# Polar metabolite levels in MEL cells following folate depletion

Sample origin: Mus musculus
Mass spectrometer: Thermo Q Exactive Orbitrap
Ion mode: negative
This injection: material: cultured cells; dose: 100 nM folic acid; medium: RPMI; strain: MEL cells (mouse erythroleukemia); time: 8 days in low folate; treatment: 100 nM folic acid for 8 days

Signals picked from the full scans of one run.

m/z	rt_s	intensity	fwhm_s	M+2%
250.987	638	4.7e4	14	-
190.950	638	4.0e4	21	-
390.038	640	4.5e5	48	-
163.025	640	3.0e5	25	-
419.069	640	2.7e5	23	-
201.052	640	1.9e5	12	-
336.063	640	1.3e5	12	-
398.132	640	8.9e4	14	-
115.040	640	8.4e4	530	-
421.041	640	7.3e4	12	-
246.978	640	5.9e4	16	-
405.046	640	5.1e4	18	-
163.062	640	5.1e4	9	-
403.064	640	4.5e4	12	-
147.078	640	3.1e4	14	-
129.068	640	2.8e4	14	-
408.048	643	4.1e5	25	-
219.063	643	2.1e5	16	-
426.058	643	1.8e5	14	-
310.980	643	8.3e4	12	-
294.985	643	7.1e4	21	-
139.027	643	6.1e4	12	-
118.999	643	4.8e4	21	-
312.061	643	4.7e4	9	-
123.057	643	4.1e4	14	-
325.079	643	3.4e4	12	-
307.008	645	5.3e5	14	-
135.971	645	2.6e5	132	-
406.033	645	2.6e5	14	-
424.043	645	2.1e5	16	-
194.997	645	2.0e5	9	-
330.954	645	1.6e5	14	-
366.975	645	1.3e5	9	-
125.900	645	1.2e5	12	-
322.045	645	1.0e5	16	-
451.051	645	9.6e4	12	-
199.171	645	9.3e4	41	-
280.036	645	8.4e4	14	-
220.900	645	6.5e4	12	-
204.999	645	6.5e4	12	-
412.884	647	4.4e5	14	-
118.952	647	4.0e5	18	-
273.002	647	3.9e5	14	-
254.914	647	3.9e5	16	-
334.881	647	2.2e5	14	-
98.974	647	2.2e5	14	-
250.973	647	1.9e5	14	-
246.074	647	1.8e5	9	-
136.962	647	1.6e5	18	-
512.824	647	1.6e5	9	-
314.994	647	1.6e5	16	-
96.973	647	1.5e5	16	-
404.055	647	1.4e5	18	-
198.918	647	1.4e5	16	-
326.990	647	1.3e5	12	-
180.952	647	1.3e5	16	-
502.952	647	1.3e5	14	10
196.951	647	1.1e5	12	-
136.950	647	9.7e4	14	-
270.987	647	9.6e4	18	-
296.983	647	9.1e4	14	-
510.861	647	9.0e4	7	-
434.866	647	8.2e4	12	-
228.063	647	8.0e4	9	-
252.925	647	7.0e4	14	-
266.089	647	7.0e4	14	-
476.960	647	6.8e4	12	-
125.036	647	6.0e4	48	-
232.903	647	5.4e4	14	-
424.056	647	5.4e4	12	-
134.926	647	5.3e4	9	-
96.944	647	5.3e4	12	-
377.017	647	5.3e4	9	-
135.045	647	4.5e4	16	-
71.014	650	2.9e5	25	-
423.023	650	2.3e5	18	-
414.847	650	1.3e5	9	-
401.017	650	1.2e5	16	-
629.139	650	9.8e4	12	-
336.888	650	9.6e4	14	-
261.038	650	9.3e4	14	-
312.978	650	8.4e4	9	-
422.027	650	7.5e4	14	-
254.698	650	7.4e4	12	-
97.001	650	7.1e4	12	-
266.968	650	5.9e4	9	-
406.045	650	5.7e4	14	-
96.995	650	5.1e4	12	-
232.894	650	5.1e4	9	-
422.040	650	3.9e4	9	-
221.061	652	5.1e5	12	-
230.992	652	3.2e5	12	-
133.065	652	2.1e5	16	-
378.983	652	8.8e4	16	-
156.949	652	6.7e4	16	-
206.031	652	5.2e4	9	-
133.033	652	5.0e4	12	-
332.032	654	3.8e5	14	-
348.027	654	3.1e5	12	-
350.042	654	3.0e5	12	-
238.977	654	2.2e5	14	-
386.017	654	1.9e5	14	-
154.997	654	1.7e5	12	-
744.088	654	1.7e5	16	-
252.974	654	1.4e5	9	-
339.201	654	8.1e4	74	-
177.005	654	7.7e4	18	-
158.945	654	7.6e4	16	-
272.948	654	7.2e4	12	-
129.092	654	6.4e4	12	-
96.938	654	5.8e4	9	-
109.041	654	5.7e4	12	-
193.036	654	5.0e4	25	-
133.010	657	5.3e5	14	-
132.963	657	3.1e5	12	-
308.993	657	2.8e5	7	-
96.978	657	2.7e5	137	-
371.539	657	2.6e5	16	-
277.034	657	2.5e5	12	-
133.055	657	2.0e5	16	-
199.002	657	1.4e5	12	-
72.993	657	1.3e5	14	-
299.016	657	1.2e5	9	-
159.011	657	1.0e5	12	-
119.017	657	1.0e5	14	-
386.971	657	1.0e5	9	-
269.249	657	8.2e4	32	-
133.024	657	7.9e4	12	-
430.117	657	7.8e4	14	-
435.056	657	7.7e4	21	-
188.021	657	7.4e4	97	-
143.035	657	7.0e4	21	-
136.022	657	6.7e4	9	-
366.069	657	6.3e4	12	-
348.039	657	5.8e4	12	-
263.039	657	4.1e4	9	-
321.064	659	3.6e5	11	-
445.054	659	2.5e5	14	-
316.955	659	2.5e5	12	-
387.011	659	2.3e5	14	-
201.039	659	1.9e5	12	-
235.014	659	1.4e5	9	-
235.992	659	1.2e5	14	-
256.237	659	1.2e5	190	-
314.966	659	1.0e5	14	-
294.180	659	9.1e4	37	-
112.999	659	4.7e4	9	-
519.053	659	3.6e4	18	-
228.028	661	3.6e5	16	-
383.028	661	3.1e5	16	-
325.185	661	2.0e5	405	-
395.066	661	1.4e5	16	-
312.464	661	1.4e5	14	-
723.917	661	1.2e5	11	-
125.900	661	1.1e5	11	-
193.024	661	6.7e4	11	-
152.036	661	6.6e4	202	-
603.968	663	3.7e5	14	-
565.962	663	2.7e5	11	-
641.915	663	2.1e5	14	-
351.058	663	1.6e5	16	-
281.464	663	1.4e5	16	-
584.940	663	1.3e5	11	-
576.952	663	1.1e5	11	-
80.965	663	1.0e5	60	-
181.061	663	8.8e4	11	-
325.042	663	8.8e4	23	-
501.218	663	8.7e4	10	-
290.968	663	7.9e4	21	-
561.948	666	4.5e5	14	-
278.952	666	4.5e5	16	-
558.914	666	4.3e5	11	-
545.969	666	4.1e5	14	-
535.038	666	3.9e5	14	-
203.068	666	3.5e5	14	-
158.926	666	3.2e5	16	-
792.051	666	3.2e5	11	-
152.928	666	3.1e5	32	-
770.477	666	3.0e5	9	-
535.948	666	2.8e5	11	-
525.465	666	2.7e5	11	-
549.939	666	2.6e5	18	20
532.450	666	1.9e5	11	-
781.464	666	1.8e5	9	-
307.032	666	1.8e5	21	-
587.981	666	1.7e5	16	-
573.952	666	1.6e5	11	-
392.905	666	1.5e5	18	-
271.967	666	1.5e5	11	-
116.072	666	1.4e5	185	-
789.452	666	1.4e5	9	-
126.500	666	1.4e5	16	-
355.981	666	1.3e5	11	-
281.979	666	1.1e5	11	-
583.968	666	1.0e5	14	-
311.470	666	9.4e4	14	-
583.917	666	8.9e4	11	-
252.993	666	8.1e4	16	-
513.975	666	7.4e4	17	-
158.083	666	7.2e4	14	-
